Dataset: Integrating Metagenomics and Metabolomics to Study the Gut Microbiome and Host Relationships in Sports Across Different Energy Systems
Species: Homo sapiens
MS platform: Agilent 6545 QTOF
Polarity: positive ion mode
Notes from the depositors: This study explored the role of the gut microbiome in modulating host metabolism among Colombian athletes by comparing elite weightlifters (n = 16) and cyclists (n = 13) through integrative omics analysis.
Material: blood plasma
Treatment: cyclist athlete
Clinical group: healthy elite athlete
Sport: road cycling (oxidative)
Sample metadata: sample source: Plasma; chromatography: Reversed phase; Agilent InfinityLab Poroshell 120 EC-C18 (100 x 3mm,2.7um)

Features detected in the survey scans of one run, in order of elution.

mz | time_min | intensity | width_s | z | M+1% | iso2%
99.092 | 0.71 | 2.4e3 | 9 | - | - | -
872.184 | 0.71 | 1.8e3 | 8 | 1 | 33 | -
342.015 | 0.71 | 1.8e3 | 13 | - | - | -
130.073 | 0.71 | 1.2e3 | 8 | - | - | -
639.152 | 0.71 | 1.1e3 | 8 | - | - | -
1021.053 | 0.71 | 1.0e3 | 11 | - | - | -
247.123 | 0.72 | 7.6e3 | 11 | - | - | -
134.045 | 0.72 | 5.6e3 | 11 | - | - | -
983.103 | 0.72 | 5.2e3 | 9 | 1 | 66 | 28
691.014 | 0.72 | 3.0e3 | 15 | - | - | -
103.058 | 0.72 | 2.1e3 | 11 | - | - | -
637.108 | 0.72 | 1.6e3 | 9 | - | - | -
760.037 | 0.72 | 1.3e3 | 4 | - | - | -
163.069 | 0.72 | 1.2e3 | 10 | - | - | -
580.094 | 0.72 | 1.1e3 | 9 | - | - | -
662.058 | 0.74 | 2.2e3 | 7 | - | - | -
271.051 | 0.74 | 2.2e3 | 6 | - | - | -
98.985 | 0.76 | 6.1e3 | 8 | - | - | -
189.087 | 0.76 | 3.6e3 | 19 | - | - | -
97.076 | 0.76 | 1.8e3 | 14 | - | - | -
351.015 | 0.76 | 1.6e3 | 13 | - | - | -
289.061 | 0.76 | 1.6e3 | 18 | - | - | -
258.030 | 0.76 | 1.4e3 | 15 | - | - | -
114.971 | 0.76 | 1.1e3 | 32 | - | - | -
171.021 | 0.77 | 1.4e3 | 16 | - | - | -
142.992 | 0.77 | 1.1e3 | 12 | - | - | -
224.128 | 0.79 | 7.5e3 | 4 | - | - | -
112.099 | 0.79 | 6.8e3 | 19 | - | - | -
243.006 | 0.79 | 5.8e3 | 21 | - | - | -
85.028 | 0.79 | 4.8e3 | 3 | - | - | -
113.035 | 0.79 | 3.9e3 | 3 | - | - | -
130.050 | 0.79 | 3.4e3 | 14 | - | - | -
145.049 | 0.79 | 3.4e3 | 3 | - | - | -
111.007 | 0.79 | 2.5e3 | 8 | - | - | -
130.086 | 0.79 | 2.4e3 | 5 | - | - | -
284.081 | 0.79 | 2.4e3 | 4 | - | - | -
157.006 | 0.79 | 2.4e3 | 13 | - | - | -
344.014 | 0.79 | 2.1e3 | 8 | - | - | -
205.029 | 0.79 | 1.9e3 | 5 | - | - | -
199.017 | 0.79 | 1.6e3 | 8 | - | - | -
172.029 | 0.79 | 1.1e3 | 20 | - | - | -
187.018 | 0.79 | 1.1e3 | 8 | - | - | -
150.057 | 0.79 | 1.0e3 | 7 | - | - | -
241.155 | 0.81 | 4.7e3 | 10 | 1 | 19 | -
150.077 | 0.81 | 2.5e3 | 4 | - | - | -
300.025 | 0.81 | 1.9e3 | 8 | - | - | -
112.050 | 0.81 | 1.9e3 | 4 | - | - | -
229.998 | 0.81 | 1.8e3 | 17 | - | - | -
647.022 | 0.81 | 1.6e3 | 14 | - | - | -
350.017 | 0.81 | 1.4e3 | 12 | - | - | -
111.055 | 0.81 | 1.0e3 | 12 | - | - | -
107.049 | 0.82 | 6.8e3 | 4 | - | - | -
527.083 | 0.82 | 6.5e3 | 4 | - | - | -
137.059 | 0.82 | 5.4e3 | 4 | - | - | -
105.045 | 0.82 | 3.7e3 | 3 | - | - | -
819.172 | 0.82 | 3.7e3 | 4 | - | - | -
161.099 | 0.82 | 2.2e3 | 12 | - | - | -
111.092 | 0.82 | 1.3e3 | 18 | - | - | -
174.076 | 0.82 | 1.2e3 | 5 | - | - | -
692.018 | 0.84 | 3.5e3 | 34 | - | - | -
96.053 | 0.84 | 3.3e3 | 4 | - | - | -
108.081 | 0.84 | 2.6e3 | 4 | - | - | -
316.115 | 0.84 | 1.3e3 | 17 | - | - | -
90.903 | 0.85 | 1.3e3 | 25 | - | - | -
300.108 | 0.87 | 1.9e3 | 5 | - | - | -
136.040 | 0.89 | 5.0e3 | 5 | - | - | -
693.023 | 0.89 | 1.5e3 | 29 | - | - | -
769.194 | 0.89 | 1.3e3 | 7 | - | - | -
125.071 | 0.89 | 1.1e3 | 17 | - | - | -
114.075 | 0.90 | 4.8e3 | 8 | - | - | -
154.050 | 0.90 | 2.7e3 | 5 | - | - | -
108.045 | 0.90 | 2.4e3 | 5 | - | - | -
113.107 | 0.90 | 1.8e3 | 15 | - | - | -
276.145 | 0.92 | 4.8e3 | 5 | - | - | -
257.114 | 0.92 | 2.2e3 | 6 | - | - | -
115.979 | 0.92 | 1.3e3 | 27 | - | - | -
110.060 | 0.92 | 1.3e3 | 8 | - | - | -
477.104 | 0.94 | 6.3e3 | 5 | 1 | 26 | -
822.109 | 0.94 | 1.2e3 | 7 | 1 | 58 | -
448.151 | 0.94 | 1.2e3 | 5 | - | - | -
142.086 | 0.95 | 2.8e3 | 7 | - | - | -
139.050 | 0.95 | 1.9e3 | 5 | - | - | -
122.023 | 0.95 | 1.6e3 | 8 | - | - | -
86.097 | 0.95 | 1.5e3 | 16 | - | - | -
286.129 | 0.95 | 1.5e3 | 7 | - | - | -
317.117 | 0.95 | 1.4e3 | 6 | - | - | -
166.050 | 0.95 | 1.4e3 | 5 | - | - | -
140.034 | 0.95 | 1.2e3 | 6 | - | - | -
174.008 | 0.97 | 2.1e3 | 26 | - | - | -
144.102 | 0.99 | 1.9e3 | 7 | - | - | -
159.066 | 0.99 | 1.8e3 | 8 | - | - | -
85.028 | 1.00 | 1.7e3 | 6 | - | - | -
108.914 | 1.00 | 1.5e3 | 10 | - | - | -
130.065 | 1.02 | 2.0e3 | 3 | - | - | -
132.045 | 1.02 | 1.4e3 | 4 | - | - | -
229.998 | 1.02 | 1.4e3 | 14 | - | - | -
663.066 | 1.02 | 1.1e3 | 22 | - | - | -
262.165 | 1.04 | 4.5e3 | 7 | - | - | -
97.953 | 1.05 | 1.3e3 | 19 | - | - | -
114.935 | 1.05 | 1.2e3 | 16 | - | - | -
